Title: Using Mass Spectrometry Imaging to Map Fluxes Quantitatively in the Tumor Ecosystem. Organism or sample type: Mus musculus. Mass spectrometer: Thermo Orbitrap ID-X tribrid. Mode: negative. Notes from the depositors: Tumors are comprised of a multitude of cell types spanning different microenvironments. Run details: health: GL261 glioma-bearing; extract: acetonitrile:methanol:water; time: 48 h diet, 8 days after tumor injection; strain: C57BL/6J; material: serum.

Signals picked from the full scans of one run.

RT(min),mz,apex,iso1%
4.97,134.866,3.7e5,-
5.01,162.983,6.1e5,1
5.01,94.981,5.7e5,-
5.01,283.070,4.7e5,7
5.01,134.866,3.6e5,-
5.04,116.072,1.4e6,5
5.04,135.030,2.4e5,13
5.08,112.986,8.2e5,0
5.08,94.981,6.3e5,-
5.08,92.035,5.7e5,-
5.08,89.025,4.4e5,-
5.08,76.970,1.8e5,-
5.11,167.022,9.5e6,0
5.11,168.025,1.4e6,17
5.11,335.051,1.3e6,27
5.11,135.031,1.6e5,-
5.14,116.072,2.4e6,3
5.14,112.986,7.5e5,0
5.14,132.868,2.8e5,-
5.18,114.057,1.5e6,4
5.18,92.035,6.9e5,-
5.18,89.025,5.2e5,-
5.21,114.057,1.1e6,6
5.21,283.266,2.5e5,4
5.21,123.903,2.3e5,-
5.25,135.972,4.1e5,-
5.25,245.044,1.8e5,6
5.28,76.970,4.2e5,-
5.32,201.072,1.8e6,-
5.32,94.981,1.6e6,-
5.32,172.959,4.3e5,2
5.32,154.948,3.9e5,-
5.32,200.069,3.1e5,-
5.32,195.052,2.2e5,12
5.36,76.970,4.8e5,-
5.36,135.972,4.4e5,1
5.36,198.062,4.0e5,-
5.36,199.066,2.1e5,3
5.39,91.023,1.8e5,-
5.43,94.981,1.6e6,-
5.46,157.038,6.8e5,8
5.46,354.034,3.2e5,5
5.46,341.174,1.9e5,8
5.46,383.124,1.8e5,12
5.49,180.067,6.0e6,10
5.53,112.986,3.5e5,-
5.60,175.026,3.6e6,13
5.60,181.046,2.3e6,-
5.60,178.036,6.2e5,-
5.60,135.972,4.2e5,-
5.60,180.043,3.2e5,3
5.60,242.998,1.9e5,3
5.63,179.039,2.9e5,-
5.74,172.959,4.6e5,-
5.74,154.948,4.2e5,-
5.81,94.981,1.5e6,-
5.81,92.035,6.2e5,-
5.81,89.025,4.6e5,-
5.81,76.970,3.8e5,-
5.81,135.972,3.3e5,-
5.81,112.986,3.0e5,-
5.81,91.023,1.9e5,-
5.81,154.948,1.9e5,-
5.89,94.981,1.4e6,-
5.89,92.035,9.7e5,-
5.89,105.038,4.4e5,-
5.89,76.970,4.1e5,-
5.89,135.972,3.4e5,-
5.89,112.986,2.9e5,-
5.92,185.077,1.9e6,-
5.92,124.008,9.7e5,-
5.92,379.147,5.7e5,-
5.92,89.025,5.4e5,-
5.92,221.054,4.7e5,-
5.92,167.066,4.0e5,-
5.92,371.161,3.3e5,-
5.92,182.067,3.2e5,-
5.92,118.051,2.6e5,-
5.92,184.074,2.6e5,-
5.92,376.137,1.9e5,33
5.96,74.024,5.2e5,-
5.99,92.035,1.0e6,-
5.99,304.136,5.8e5,2
5.99,76.970,5.3e5,-
6.03,118.051,1.4e6,1
6.03,310.093,7.4e5,2
6.03,105.038,5.6e5,-
6.06,124.008,1.4e7,0
6.06,125.011,6.6e5,8
6.06,74.024,2.6e5,-
6.10,249.023,1.3e6,4
6.10,499.054,3.6e5,11
6.13,124.008,1.3e7,0
6.13,79.958,2.2e6,-
6.13,125.011,6.3e5,9
6.16,94.981,1.1e6,-
6.16,89.025,3.8e5,-
6.20,185.077,1.2e6,-
6.23,94.981,1.1e6,-
6.23,92.035,1.0e6,-
